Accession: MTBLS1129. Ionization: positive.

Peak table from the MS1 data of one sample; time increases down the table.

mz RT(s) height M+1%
600.608 117 3.8e3 -
467.057 117 3.4e3 42
401.213 117 1.0e4 24
440.966 117 1.0e4 45
499.114 117 4.4e3 -
480.258 117 4.1e3 -
278.163 117 3.5e3 -
240.102 118 1.7e4 -
236.073 118 7.4e3 -
412.246 118 5.4e3 -
262.083 118 4.1e3 -
136.062 118 1.9e4 -
342.165 118 5.4e3 -
451.602 118 3.2e3 -
447.551 118 3.1e3 -
574.127 118 1.1e4 19
328.138 118 3.5e3 -
299.083 118 3.4e3 -
305.086 119 1.7e4 -
328.696 119 1.6e4 45
263.596 119 1.5e4 -
394.128 119 5.8e3 -
523.226 119 5.5e3 56
589.780 119 3.9e3 62
256.177 119 3.1e3 -
246.145 119 3.1e3 -
408.222 119 3.9e3 -
265.080 119 1.5e4 -
534.217 119 5.3e3 51
509.218 119 3.7e3 63
79.018 120 4.8e3 -
354.129 120 3.9e3 -
167.549 120 3.4e3 -
118.123 120 5.4e3 -
129.979 120 3.5e3 -
295.515 120 3.5e3 -
546.808 120 6.7e3 -
357.212 120 4.1e3 -
374.876 121 3.8e3 -
88.953 121 2.1e4 -
188.920 121 1.3e4 -
141.001 121 1.2e4 -
273.955 121 1.0e4 -
88.022 121 9.9e3 -
100.111 121 9.4e3 -
350.836 121 7.9e3 -
77.037 121 7.2e3 -
343.201 121 3.5e3 -
216.951 121 3.1e3 -
219.132 121 1.1e4 -
236.073 121 7.7e3 -
290.945 121 5.5e3 -
257.979 121 5.4e3 -
389.239 122 8.1e3 -
470.704 122 6.3e3 47
370.730 122 6.0e3 71
403.233 122 5.1e3 -
314.139 122 5.0e3 -
163.116 122 4.3e3 -
202.013 122 4.2e3 -
220.026 122 3.4e3 -
186.118 122 7.5e3 -
185.023 122 6.5e3 -
427.225 122 4.5e3 -
169.046 122 3.3e3 -
279.092 123 7.0e3 -
616.316 123 5.0e3 61
526.287 123 3.3e3 87
472.241 123 2.2e4 23
201.123 123 1.3e4 13
255.598 123 4.2e3 -
218.974 123 3.9e3 -
376.169 123 7.8e3 -
311.125 123 6.6e3 -
273.061 123 6.0e3 -
137.046 123 5.6e3 -
372.689 123 5.1e3 -
408.143 123 4.2e3 -
160.987 124 1.1e4 -
126.991 124 3.9e3 -
496.584 124 3.7e3 -
365.240 124 3.5e3 -
220.023 124 3.5e3 -
398.155 124 3.4e3 -
348.175 124 3.1e3 -
276.181 124 7.6e3 -
243.133 124 5.2e3 -
407.228 124 4.9e3 -
360.202 125 1.0e4 53
200.120 125 6.1e3 -
340.145 125 3.2e3 -
203.034 125 4.1e3 -
200.123 125 9.1e3 23
417.246 125 8.4e3 22
156.041 125 7.1e3 -
318.170 125 7.0e3 -
302.196 126 3.6e3 -
129.537 127 4.7e3 -
150.049 127 4.5e3 -
299.089 127 3.8e3 -
383.026 127 3.3e3 -
258.064 127 1.4e4 -
242.100 127 1.3e4 -
203.139 127 5.6e3 -
295.525 127 3.3e3 -
376.171 127 6.0e3 -
560.494 127 4.4e3 -
449.207 127 3.4e3 -
281.151 128 5.3e3 -
367.705 128 3.2e3 -
310.177 128 1.0e4 20
189.122 128 1.0e4 -
334.112 128 6.0e3 -
143.117 128 5.9e3 15
237.125 128 4.8e3 -
70.013 128 4.7e3 -
367.949 128 3.2e3 -
233.149 128 9.4e3 -
440.166 128 7.2e3 -
252.071 129 1.8e4 12
139.988 129 3.9e3 -
424.698 129 3.7e3 -
495.058 129 9.3e3 -
212.091 129 8.9e3 -
132.102 129 8.5e3 -
269.113 129 7.8e3 -
495.258 129 7.4e3 -
450.262 129 7.4e3 48
494.857 129 6.6e3 -
285.076 129 5.4e3 -
618.566 129 4.8e3 39
163.554 129 4.6e3 -
183.113 129 3.8e3 -
413.207 129 3.7e3 -
618.319 129 4.4e3 82
495.460 129 3.3e3 -
203.112 130 1.4e4 22
423.225 130 9.2e3 -
472.249 130 6.0e3 -
103.054 130 3.9e3 -
180.108 130 3.6e3 -
416.289 130 3.1e3 -
431.534 130 9.1e3 60
635.801 130 7.6e3 -
624.817 130 4.6e3 -
472.049 130 4.4e3 -
590.053 130 4.0e3 -
232.154 130 9.9e3 -
453.879 130 5.0e3 -
406.232 131 6.6e3 71
302.417 131 3.3e3 -
408.884 131 1.8e4 60
236.070 131 6.6e3 -
612.815 131 4.1e3 59
396.740 131 3.5e3 39
187.056 131 3.3e3 -
457.538 131 3.1e3 -
410.723 132 8.3e3 42
312.191 132 3.9e3 -
421.530 132 3.4e3 52
203.034 132 3.3e3 -
207.111 132 1.1e4 -
389.236 132 3.8e3 -
378.215 132 3.8e3 51
128.019 132 1.2e4 -
361.172 132 7.8e3 -
273.955 132 7.1e3 -
432.706 133 5.4e3 -
403.556 133 3.1e3 -
173.081 133 1.9e4 -
254.135 133 1.3e4 -
334.160 133 1.3e4 21
482.758 133 4.2e3 50
477.215 133 3.3e3 -
297.170 133 2.0e4 32
228.100 133 1.1e4 -
195.063 133 9.5e3 -
449.244 133 4.8e3 -
237.106 133 3.3e3 -
517.262 134 8.8e3 27
384.185 134 6.1e3 47
256.459 134 3.2e3 32
472.756 134 5.8e3 45
729.407 134 4.5e3 34
218.977 134 4.1e3 -
630.346 134 3.3e3 -
302.196 134 1.9e4 -
485.359 134 1.3e4 -
427.221 134 3.2e3 -
139.018 135 8.1e3 -
147.036 135 3.5e3 -
415.260 135 4.7e3 -
236.999 135 4.3e3 -
337.216 135 4.2e3 -
257.979 136 4.9e3 -
586.341 136 4.5e3 65
364.720 136 4.4e3 -
446.628 136 3.7e3 -
364.971 136 3.1e3 -
558.033 136 6.3e3 -
270.191 136 5.4e3 -
557.786 136 4.5e3 78
202.014 136 4.2e3 -
446.431 136 3.3e3 -
272.936 136 6.1e3 -
635.322 136 4.4e3 -
375.187 137 9.6e3 22
362.157 137 6.1e3 -
449.728 137 3.7e3 -
253.118 137 9.0e3 -
462.212 137 5.0e3 -
553.956 137 4.3e3 127
218.977 137 4.2e3 -
400.230 137 3.5e3 -
578.304 137 3.4e3 38
500.923 137 7.3e3 85
446.260 137 4.4e3 -
523.683 137 3.8e3 -
340.686 138 8.1e3 32
424.248 138 3.6e3 62
142.976 138 2.1e4 -
136.062 138 2.1e4 -
320.078 138 8.5e3 -
239.149 138 5.7e3 -
544.060 138 8.0e3 -
543.813 138 5.4e3 -
561.816 138 5.0e3 -
588.817 138 4.5e3 -
218.974 138 3.7e3 -
588.570 138 3.1e3 98
273.955 138 7.2e3 -
494.258 138 6.5e3 -
330.201 138 6.2e3 35
571.057 138 5.4e3 42
571.311 138 4.6e3 -
561.565 138 4.5e3 70
570.805 138 3.7e3 38
502.266 138 3.3e3 56
494.012 139 5.3e3 65
551.308 139 3.7e3 -
453.582 139 3.2e3 73
569.322 139 3.1e3 -
279.092 139 6.8e3 -
551.561 139 5.3e3 -
393.972 139 4.3e3 -
524.955 139 3.8e3 -
334.141 139 9.1e3 -
447.988 139 6.0e3 -
348.176 140 1.4e4 15
346.220 140 1.2e4 -
276.181 140 6.0e3 -
448.241 140 5.7e3 -
120.080 140 7.8e3 -
160.076 140 7.0e3 -
223.109 140 6.3e3 -
369.214 140 5.6e3 34
596.981 140 4.0e3 90
304.150 140 3.3e3 -
178.135 140 1.9e4 11
227.078 140 1.7e4 -
142.065 140 1.6e4 -
130.065 140 1.4e4 -
243.044 140 9.3e3 -
306.039 140 7.9e3 -
373.001 140 5.9e3 -
284.071 140 5.6e3 -
447.138 140 5.1e3 -
91.054 140 4.4e3 -
302.078 140 4.1e3 -
116.070 140 3.5e3 -
290.056 140 3.2e3 -
261.143 141 1.2e4 -
586.046 141 7.9e3 105
389.201 141 7.0e3 -
586.795 141 4.4e3 -
639.330 141 3.9e3 76
341.015 141 3.4e3 -
318.166 141 5.4e3 -
415.241 141 3.6e3 -
549.275 141 3.4e3 -
258.182 141 8.1e3 -
366.518 141 3.8e3 -
548.766 141 3.8e3 -
325.519 142 5.0e3 61
239.966 142 5.1e3 21
531.183 142 8.6e3 49
395.156 142 7.6e3 -
410.226 142 6.4e3 42
405.605 142 5.6e3 -
378.644 142 5.1e3 -
367.654 142 4.8e3 -
441.331 143 1.2e4 26
557.534 143 9.1e3 101
297.171 143 4.4e3 30
218.974 143 3.8e3 -
557.787 143 1.4e4 -
376.173 143 1.3e4 -
475.251 143 9.2e3 57
475.503 143 8.2e3 -
558.281 143 5.4e3 -
169.046 143 4.4e3 -
380.130 143 4.2e3 -
658.835 143 3.9e3 66
743.375 143 3.8e3 -
484.993 143 3.3e3 -
303.095 143 3.2e3 -
114.091 143 3.1e3 -
718.042 143 3.1e3 119
235.106 143 8.0e3 -
332.181 143 7.8e3 -
633.331 143 6.1e3 96
166.086 143 5.4e3 -
246.077 143 3.9e3 -
263.101 143 9.4e3 -
532.780 143 7.2e3 -
532.530 143 5.9e3 75
534.622 143 4.8e3 -
507.272 143 3.5e3 -
480.779 144 4.4e3 63
448.258 144 8.3e3 23
310.200 144 7.2e3 38
459.242 144 7.2e3 42
456.238 144 6.3e3 51
873.512 144 5.4e3 -
304.497 144 4.6e3 -
564.795 144 4.2e3 58
464.798 144 3.8e3 -
692.045 144 3.6e3 115
493.260 144 3.0e3 -
507.514 144 4.4e3 46
565.044 144 3.6e3 -
507.771 144 3.4e3 -
159.968 144 3.1e3 -
590.301 145 5.9e3 44
590.050 145 4.9e3 87
372.174 145 7.0e3 -
239.969 145 5.2e3 -
329.694 145 4.8e3 37
214.571 145 4.2e3 -
676.348 145 3.7e3 -
362.191 145 9.1e3 -
372.179 145 5.9e3 -
132.102 145 4.8e3 -
622.068 145 3.4e3 70
718.306 146 1.0e4 33
378.633 146 9.7e3 37
231.169 146 8.6e3 -
293.700 146 7.8e3 39
302.172 146 7.3e3 -
603.332 146 4.6e3 -
586.390 146 3.3e3 -
416.287 146 5.9e3 -
321.142 146 4.2e3 -
572.290 146 3.3e3 75
622.320 146 3.3e3 -
283.175 146 1.7e4 -
475.916 146 5.0e3 68
218.974 146 3.8e3 -
300.198 146 3.1e3 -
155.155 147 1.6e4 14
316.212 147 1.9e4 16
255.945 147 1.1e4 -
239.969 148 5.5e3 -
257.979 148 4.7e3 -
295.166 148 3.7e3 -
470.720 149 6.4e3 50
218.977 149 3.9e3 -
589.778 149 3.1e3 38
500.318 149 1.1e4 60
301.119 149 6.4e3 -
333.878 149 1.9e4 53
415.258 149 8.2e3 44
372.192 149 7.4e3 40
398.235 149 3.4e3 -
384.772 149 1.1e4 46
268.656 150 6.0e3 -
239.966 150 5.4e3 -
298.042 150 4.9e3 19
591.274 150 4.6e3 58
177.138 150 4.6e3 -
760.879 150 4.1e3 74
424.900 150 3.1e3 -
265.153 150 7.9e3 -
382.162 150 6.8e3 -
520.240 150 5.7e3 68
410.158 150 4.4e3 -
439.252 150 5.8e3 -
269.126 151 1.7e4 -
188.070 151 6.6e3 -
247.144 151 5.0e3 -
118.065 151 4.7e3 -
344.182 151 4.6e3 -
126.990 151 4.0e3 -
198.941 151 1.9e4 -
285.104 151 1.4e4 -
318.879 151 1.3e4 -
120.080 151 8.9e3 -
231.909 151 8.8e3 -
280.098 151 8.8e3 -
229.145 151 4.4e3 -
